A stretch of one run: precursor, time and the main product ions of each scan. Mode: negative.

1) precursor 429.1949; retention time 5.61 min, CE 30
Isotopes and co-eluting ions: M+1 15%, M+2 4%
Peak m/z	intensity
89.0244	4.0
90.9740	2.6
99.9257	6.1
100.9335	100.0
116.9284	3.4
154.9445	2.7
172.9547	5.4
210.2699	3.1
236.1055	5.2
261.9693	2.9

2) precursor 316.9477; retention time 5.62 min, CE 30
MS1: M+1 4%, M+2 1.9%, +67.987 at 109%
Peak m/z	intensity
112.9854	100.0

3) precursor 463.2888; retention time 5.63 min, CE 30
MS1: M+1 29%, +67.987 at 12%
Peak m/z	intensity
87.0074	3.7
96.9599	34.4
146.9380	6.3
174.9558	24.0
177.9000	3.6
190.9280	13.4
201.1106	3.9
303.0483	4.0
386.1881	4.1
463.2887	100.0

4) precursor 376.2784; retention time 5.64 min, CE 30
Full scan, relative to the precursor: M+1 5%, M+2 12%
Peak m/z	intensity
102.0518	19.2
102.9565	29.8
148.8274	71.0
148.8365	100.0
148.8776	26.7
159.0425	19.7
373.7389	22.6

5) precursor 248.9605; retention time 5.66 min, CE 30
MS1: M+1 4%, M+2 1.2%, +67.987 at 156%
Peak m/z	intensity
110.7808	2.4
112.9855	100.0
145.2756	2.4
173.4872	7.2
195.6783	2.5
201.3376	2.3
243.5374	2.3

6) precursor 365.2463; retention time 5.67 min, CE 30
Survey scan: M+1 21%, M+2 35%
Peak m/z	intensity
92.9276	100.0
102.9564	58.8
122.8714	32.7
123.9264	34.2
160.9760	57.8
162.1734	32.7
205.0966	35.7
258.9415	28.7
288.1666	34.6

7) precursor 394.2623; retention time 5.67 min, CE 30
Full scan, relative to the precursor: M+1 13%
Peak m/z	intensity
130.0871	100.0
131.0906	55.3
133.8542	42.7
145.9413	95.0
156.1998	42.1
179.0120	44.5
189.9313	88.8

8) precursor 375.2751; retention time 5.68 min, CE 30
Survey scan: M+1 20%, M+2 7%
Peak m/z	intensity
102.9567	100.0
104.8960	4.7
112.9853	14.9
138.0252	4.8
157.1144	4.4
232.1801	4.8
291.0899	10.2
359.1543	8.0

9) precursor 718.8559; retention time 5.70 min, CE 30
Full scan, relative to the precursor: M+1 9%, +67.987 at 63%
Peak m/z	intensity
112.9853	18.3
174.9560	79.8
185.8440	8.3
200.9219	7.8
242.9437	100.0
310.9304	24.8
334.3148	7.9
428.7208	8.5
454.3391	10.5
520.3002	8.0

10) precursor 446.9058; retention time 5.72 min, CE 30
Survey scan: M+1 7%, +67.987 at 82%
Peak m/z	intensity
146.9610	7.2
174.9560	100.0
242.9436	7.7

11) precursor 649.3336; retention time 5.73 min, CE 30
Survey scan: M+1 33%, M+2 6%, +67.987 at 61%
Peak m/z	intensity
112.9854	100.0
168.8863	8.3
180.9733	8.9
240.9284	21.5
312.2276	10.1
407.3436	9.0
435.3267	20.0
453.3385	50.4
513.3582	30.8
529.6008	9.8

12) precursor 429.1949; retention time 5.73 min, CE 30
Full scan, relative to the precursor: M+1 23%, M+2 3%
Peak m/z	intensity
89.0242	5.4
99.9257	9.1
100.9335	100.0
115.9201	5.0
157.0121	8.8
172.9551	4.7
221.1550	5.1
236.1048	6.7
239.9725	4.7
406.7832	5.3

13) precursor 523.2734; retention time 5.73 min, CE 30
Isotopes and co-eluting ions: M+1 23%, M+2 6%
Peak m/z	intensity
83.9708	8.3
108.0962	8.3
112.9851	25.8
177.0739	9.7
191.1157	9.4
307.2642	75.9
404.4189	9.0
409.0524	9.2
451.9515	8.5
523.2732	100.0

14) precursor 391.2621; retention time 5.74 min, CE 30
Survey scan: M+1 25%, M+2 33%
Peak m/z	intensity
102.9565	23.4
186.9291	65.2
186.9387	100.0
207.9806	12.5
221.7418	16.4
254.9153	22.9
254.9280	28.5
276.7279	19.0

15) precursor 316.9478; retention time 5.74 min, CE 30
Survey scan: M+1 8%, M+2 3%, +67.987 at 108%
Peak m/z	intensity
112.9854	100.0

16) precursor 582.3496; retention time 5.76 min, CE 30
Peak m/z	intensity
120.0145	16.8
214.0142	16.1
280.9948	15.8
297.2792	56.5
353.3682	15.9
410.3499	23.9
436.3302	30.7
454.3406	100.0
472.3506	25.2

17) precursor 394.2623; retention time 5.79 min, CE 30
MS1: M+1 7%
Peak m/z	intensity
86.0024	52.5
130.0873	86.2
145.9415	100.0
153.0483	63.8
189.9313	95.0
276.1073	54.6
282.1428	64.0
323.3286	61.1
343.2527	58.4
346.7133	54.4

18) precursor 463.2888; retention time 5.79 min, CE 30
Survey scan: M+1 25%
Peak m/z	intensity
96.9597	20.7
146.9382	12.2
148.8148	9.7
148.8325	31.5
148.8389	11.2
148.8444	12.1
148.8503	11.4
174.9557	25.5
190.9282	10.7
463.2891	100.0

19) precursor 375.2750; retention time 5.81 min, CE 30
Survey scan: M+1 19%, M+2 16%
Peak m/z	intensity
78.9586	6.8
102.9567	100.0
112.9852	27.3
113.0056	6.9
151.8294	7.0
165.0571	7.3
170.9439	11.4
195.1006	6.6
291.0887	9.0
359.1534	12.3

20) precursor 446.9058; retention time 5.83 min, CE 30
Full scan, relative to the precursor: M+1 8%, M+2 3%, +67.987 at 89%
Peak m/z	intensity
146.9610	3.9
174.9559	100.0
242.9436	8.7

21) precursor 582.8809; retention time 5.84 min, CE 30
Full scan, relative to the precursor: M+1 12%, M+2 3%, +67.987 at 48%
Peak m/z	intensity
174.9560	100.0
242.9435	69.2
279.2335	5.8
280.2371	7.8
297.2794	7.2
315.2592	3.5
400.1596	3.9
436.3298	4.6
454.3405	11.4
525.4538	4.1

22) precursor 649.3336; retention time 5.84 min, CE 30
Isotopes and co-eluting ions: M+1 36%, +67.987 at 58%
Peak m/z	intensity
112.9853	95.8
175.1809	18.7
226.2297	19.9
279.2336	27.6
435.3268	32.0
453.3366	100.0
493.1896	17.3
513.3585	46.9
550.8157	17.3
581.3452	19.2

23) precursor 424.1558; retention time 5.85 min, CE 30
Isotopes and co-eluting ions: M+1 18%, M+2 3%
Peak m/z	intensity
84.9385	6.1
99.9256	94.0
100.9334	100.0
116.9283	35.2
144.9234	18.9
317.1578	7.2
335.1685	11.3
343.1373	7.5
361.1469	7.5
379.1580	51.8

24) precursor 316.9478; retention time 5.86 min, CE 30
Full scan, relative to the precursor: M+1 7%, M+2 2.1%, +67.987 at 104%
Peak m/z	intensity
112.9854	100.0
173.4855	2.2

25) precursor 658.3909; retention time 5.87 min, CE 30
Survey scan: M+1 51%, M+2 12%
Peak m/z	intensity
84.9384	3.2
99.9256	6.7
100.9335	5.1
116.9284	18.9
317.1574	6.1
335.1692	5.4
343.1375	4.3
361.1476	12.4
379.1581	100.0
379.1860	4.0

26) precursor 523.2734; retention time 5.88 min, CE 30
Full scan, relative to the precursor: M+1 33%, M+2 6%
Peak m/z	intensity
112.9854	17.8
170.9233	6.1
211.9904	6.3
279.2328	7.6
306.2750	7.2
307.2641	60.8
367.3598	7.0
393.0309	5.9
452.2859	5.8
523.2736	100.0

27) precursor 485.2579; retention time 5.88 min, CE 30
Peak m/z	intensity
112.9853	9.2
148.8133	17.7
148.8213	23.4
148.8291	35.3
148.8379	28.6
148.8460	22.9
148.8541	15.1
148.8615	12.5
269.2484	100.0
485.2535	48.9

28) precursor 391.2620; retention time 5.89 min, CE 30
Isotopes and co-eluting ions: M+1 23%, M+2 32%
Peak m/z	intensity
102.9565	11.5
186.9291	82.8
186.9387	100.0
254.9140	16.4
254.9284	46.2
329.2288	11.6
332.7653	11.2
343.6597	11.8

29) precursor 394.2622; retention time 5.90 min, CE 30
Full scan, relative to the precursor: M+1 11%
Peak m/z	intensity
99.9369	100.0
130.0871	89.7
145.9410	95.9
189.9305	72.2
224.0893	68.7
263.9471	61.6

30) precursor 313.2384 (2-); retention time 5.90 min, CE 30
Peak m/z	intensity
75.0086	17.2
126.9049	30.0
173.4815	8.0
173.4905	19.2
183.1389	16.3
201.1130	17.0
241.2168	10.7
255.2326	16.2
295.2276	10.3
313.2385	100.0

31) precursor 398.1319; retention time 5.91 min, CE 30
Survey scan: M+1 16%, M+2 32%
Peak m/z	intensity
97.0023	12.7
99.9257	22.1
103.9127	49.7
118.8994	100.0
119.9075	29.5
125.9231	13.0
135.9022	21.4
276.1978	14.0
362.1572	43.2
398.1341	18.2

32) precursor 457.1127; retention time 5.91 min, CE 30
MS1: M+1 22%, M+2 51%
Peak m/z	intensity
148.8091	6.1
148.8150	6.9
148.8263	8.9
148.8325	24.2
148.8389	7.2
148.8445	9.7
148.8504	7.8
148.8563	5.9
162.8933	33.0
425.1236	100.0

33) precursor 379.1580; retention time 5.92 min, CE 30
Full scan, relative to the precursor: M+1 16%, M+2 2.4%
Peak m/z	intensity
84.9385	18.5
99.9256	40.6
100.9335	31.9
116.9284	100.0
146.9610	19.1
174.9560	77.6
317.1577	12.8
335.1678	9.9
361.1479	7.8
379.1582	36.1

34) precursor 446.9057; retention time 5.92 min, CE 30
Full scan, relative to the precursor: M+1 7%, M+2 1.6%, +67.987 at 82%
Peak m/z	intensity
146.9614	5.3
174.9560	100.0
242.9434	8.0

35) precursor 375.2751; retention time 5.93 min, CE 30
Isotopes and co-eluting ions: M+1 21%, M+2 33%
Peak m/z	intensity
76.0335	5.1
92.9561	5.1
102.9567	100.0
112.9854	17.8
118.0393	5.6
130.0924	6.0
247.0711	5.0
298.8795	7.0

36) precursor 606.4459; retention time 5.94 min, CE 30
Peak m/z	intensity
145.9308	25.1
211.1337	13.7
212.7999	11.1
293.2132	19.3
294.2166	18.2
303.0619	11.1
311.2230	17.5
344.8319	11.6
565.1996	12.2
606.4449	100.0

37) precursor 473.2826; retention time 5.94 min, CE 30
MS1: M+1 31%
Peak m/z	intensity
80.9239	3.0
145.8114	3.1
168.0922	3.3
279.2331	5.0
473.2819	100.0

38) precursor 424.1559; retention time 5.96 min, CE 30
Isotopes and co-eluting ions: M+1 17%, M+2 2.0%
Peak m/z	intensity
84.9385	3.6
99.9256	75.9
100.9335	100.0
116.9284	29.9
144.9234	14.8
252.7793	3.6
317.1577	6.4
335.1688	4.1
361.1476	7.1
379.1585	35.8

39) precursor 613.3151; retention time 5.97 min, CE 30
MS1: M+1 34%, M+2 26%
Peak m/z	intensity
145.9356	33.2
183.9042	33.3
196.2416	35.7
257.2633	31.5
267.0587	30.0
333.1662	32.2
383.2917	32.3
409.1905	100.0
535.7817	35.7
549.6512	28.2

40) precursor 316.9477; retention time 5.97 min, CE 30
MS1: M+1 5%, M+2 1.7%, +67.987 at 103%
Peak m/z	intensity
112.9854	100.0

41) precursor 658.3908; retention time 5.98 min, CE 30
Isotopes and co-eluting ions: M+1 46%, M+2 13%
Peak m/z	intensity
99.9252	8.4
100.9331	5.1
112.9852	4.7
116.9282	17.6
335.1685	8.6
343.1371	6.0
361.1484	13.8
379.1297	3.5
379.1581	100.0
464.3130	2.8

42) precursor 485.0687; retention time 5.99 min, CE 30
Peak m/z	intensity
146.8723	22.0
163.0497	24.0
194.9689	24.4
240.9991	29.8
269.2487	100.0
288.9984	22.8
307.0110	53.0
323.7370	24.2
327.0152	30.1
331.0125	26.8

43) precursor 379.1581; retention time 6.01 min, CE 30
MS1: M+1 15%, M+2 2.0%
Peak m/z	intensity
84.9385	19.9
99.9256	46.3
100.9334	34.8
116.9283	100.0
146.9609	16.6
174.9560	71.4
317.1573	16.9
335.1680	12.1
361.1473	9.9
379.1581	37.5

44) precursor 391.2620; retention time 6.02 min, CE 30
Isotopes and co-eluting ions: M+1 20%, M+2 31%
Peak m/z	intensity
102.9567	24.4
142.1613	13.3
186.9297	72.9
186.9394	100.0
254.9274	55.4
329.0571	13.1

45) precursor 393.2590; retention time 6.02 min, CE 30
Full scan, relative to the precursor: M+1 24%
Peak m/z	intensity
104.9535	44.5
130.0869	100.0
131.0904	54.1
131.8568	44.9
136.1697	47.5
182.9290	57.2
325.1830	60.4
327.7189	49.0

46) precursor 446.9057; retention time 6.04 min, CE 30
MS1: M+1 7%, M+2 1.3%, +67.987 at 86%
Peak m/z	intensity
146.9607	6.1
174.9559	100.0
242.9439	6.6

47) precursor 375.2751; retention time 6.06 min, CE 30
Peak m/z	intensity
102.9567	100.0
112.9854	19.1
117.8416	3.5
164.0520	3.2
170.9435	3.3
195.1964	3.6

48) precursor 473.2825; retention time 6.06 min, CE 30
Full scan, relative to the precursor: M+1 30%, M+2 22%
Peak m/z	intensity
76.0553	4.1
156.1591	3.8
165.1821	4.2
193.8940	4.7
279.2333	4.4
280.8383	3.8
294.3471	4.4
316.1414	3.8
455.3332	4.1
473.2812	100.0

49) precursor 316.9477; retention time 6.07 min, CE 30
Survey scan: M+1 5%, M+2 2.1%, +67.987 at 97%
Peak m/z	intensity
112.9854	100.0

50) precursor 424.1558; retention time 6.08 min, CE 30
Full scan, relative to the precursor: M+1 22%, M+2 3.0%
Peak m/z	intensity
99.9256	64.9
100.9335	100.0
116.9285	26.0
144.9230	7.3
198.7944	6.5
317.1584	10.4
331.9085	5.7
335.1684	13.0
361.1485	7.7
379.1589	51.3

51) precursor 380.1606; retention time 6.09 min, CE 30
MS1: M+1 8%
Peak m/z	intensity
84.9381	20.9
99.9256	85.4
100.9256	20.9
100.9332	22.4
101.9336	23.2
116.9284	100.0
117.9282	38.5
174.9559	20.7
175.9594	18.5
380.1611	47.6

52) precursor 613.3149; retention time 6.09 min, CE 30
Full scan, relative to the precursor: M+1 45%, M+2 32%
Peak m/z	intensity
148.8115	35.6
148.8174	48.6
148.8231	42.3
148.8285	73.4
148.8358	100.0
148.8413	45.5
148.8469	48.7
148.8528	38.9
409.1928	55.5
477.3086	34.3

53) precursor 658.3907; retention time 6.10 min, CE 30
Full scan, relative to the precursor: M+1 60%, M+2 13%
Peak m/z	intensity
99.9255	10.1
100.9331	7.1
112.9853	12.6
116.9282	23.7
317.1565	8.5
335.1687	7.0
343.1369	10.2
361.1473	11.0
379.1581	100.0
441.2327	6.6

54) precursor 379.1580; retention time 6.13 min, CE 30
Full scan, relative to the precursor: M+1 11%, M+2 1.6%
Peak m/z	intensity
84.9383	8.3
99.9256	21.4
100.9334	14.6
116.9284	52.7
146.9610	22.3
174.9560	100.0
317.1584	7.8
335.1685	4.4
343.1374	3.8
379.1589	15.5

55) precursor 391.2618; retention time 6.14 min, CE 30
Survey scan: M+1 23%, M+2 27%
Peak m/z	intensity
76.0300	20.5
81.0964	20.9
102.9563	60.0
186.9291	94.0
186.9387	100.0
219.8611	20.7
229.7545	24.5
254.9275	39.9
384.3118	24.0

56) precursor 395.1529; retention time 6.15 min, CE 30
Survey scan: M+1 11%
Peak m/z	intensity
100.9332	31.2
146.9383	80.7
148.8309	69.3
148.8378	30.2
148.8433	30.9
148.8492	26.8
148.8551	29.4
174.9557	53.5
190.9279	35.8
363.1637	100.0

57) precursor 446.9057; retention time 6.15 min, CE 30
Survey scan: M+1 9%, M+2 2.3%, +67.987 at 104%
Peak m/z	intensity
146.9608	4.9
174.9559	100.0
242.9437	10.2

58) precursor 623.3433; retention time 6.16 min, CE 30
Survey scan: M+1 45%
Peak m/z	intensity
78.9590	40.8
145.9771	18.6
151.0399	100.0
257.9622	20.0
350.8443	40.2
357.0900	74.4
388.0230	22.6
501.6898	22.0
505.9414	21.4
623.3506	50.5

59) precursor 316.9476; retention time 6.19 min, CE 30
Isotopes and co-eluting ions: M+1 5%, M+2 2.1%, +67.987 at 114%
Peak m/z	intensity
112.9854	100.0

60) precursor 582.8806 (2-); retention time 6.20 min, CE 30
Peak m/z	intensity
81.8364	3.4
132.1990	3.2
173.4894	15.1
174.9560	69.7
223.4541	3.7
242.9435	100.0
297.2796	7.2
310.9310	20.1
522.3572	7.6
568.1956	3.5

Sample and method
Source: Helicoverpa armigera
Mass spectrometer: Thermo Fusion Tribrid Orbitrap
Preparation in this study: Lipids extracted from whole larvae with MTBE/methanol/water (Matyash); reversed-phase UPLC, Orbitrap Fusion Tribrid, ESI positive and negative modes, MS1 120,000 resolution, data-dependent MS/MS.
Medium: artificial diet
Method: negative mode
Material: whole larvae
Time: early response (0.5-6 h)
Treatment: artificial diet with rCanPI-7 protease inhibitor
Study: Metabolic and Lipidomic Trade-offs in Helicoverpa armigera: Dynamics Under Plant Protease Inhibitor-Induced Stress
